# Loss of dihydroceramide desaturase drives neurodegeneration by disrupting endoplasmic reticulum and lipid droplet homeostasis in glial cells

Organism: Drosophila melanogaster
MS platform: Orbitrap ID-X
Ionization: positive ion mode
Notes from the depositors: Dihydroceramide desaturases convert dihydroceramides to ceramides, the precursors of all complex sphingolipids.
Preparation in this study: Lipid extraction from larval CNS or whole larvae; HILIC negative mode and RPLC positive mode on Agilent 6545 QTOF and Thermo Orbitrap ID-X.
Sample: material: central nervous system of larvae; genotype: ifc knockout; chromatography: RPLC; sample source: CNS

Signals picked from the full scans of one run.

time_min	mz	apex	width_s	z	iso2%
16.78	860.524	5.2e4	7	-	-
16.78	892.682	4.9e4	3	-	-
16.78	986.553	4.9e4	9	-	-
16.78	780.574	4.3e4	7	1	-
16.78	805.493	4.3e4	20	-	-
16.78	412.778	4.2e4	6	-	-
16.79	877.573	1.2e5	7	1	-
16.79	961.545	5.3e4	9	-	-
16.79	951.518	5.1e4	8	-	-
16.79	1022.495	4.7e4	9	-	-
16.79	1201.379	4.0e4	3	2	-
16.79	1214.849	3.9e4	6	2	-
16.79	1191.389	3.8e4	3	-	-
16.79	1029.513	3.8e4	9	-	-
16.80	907.555	8.9e4	5	2	-
16.80	909.533	4.8e4	6	-	-
16.80	531.408	1.2e5	4	-	-
16.80	576.466	9.0e4	4	-	-
16.80	906.557	5.9e4	3	-	-
16.80	618.512	5.4e4	6	-	-
16.80	848.062	4.5e4	6	-	-
16.81	1006.528	1.5e5	9	-	-
16.81	714.504	1.0e5	7	1	-
16.81	1250.879	7.8e4	4	-	-
16.82	984.546	2.7e5	8	1	-
16.82	1278.911	9.9e4	6	1	52
16.82	839.566	4.2e4	9	-	-
16.82	537.379	4.1e4	3	-	-
16.82	1264.895	2.5e5	5	1	50
16.82	866.540	1.1e5	8	-	-
16.82	1198.829	8.8e4	3	-	-
16.83	1199.772	2.7e5	5	1	38
16.83	1251.883	5.5e4	4	1	-
16.83	978.538	4.6e4	9	-	-
16.84	1306.891	6.2e4	5	1	-
16.84	838.557	4.7e4	5	-	-
16.84	736.487	4.4e4	6	-	-
16.84	801.081	4.0e4	8	2	-
16.84	749.545	4.5e4	16	-	-
16.85	631.496	8.5e4	6	-	-
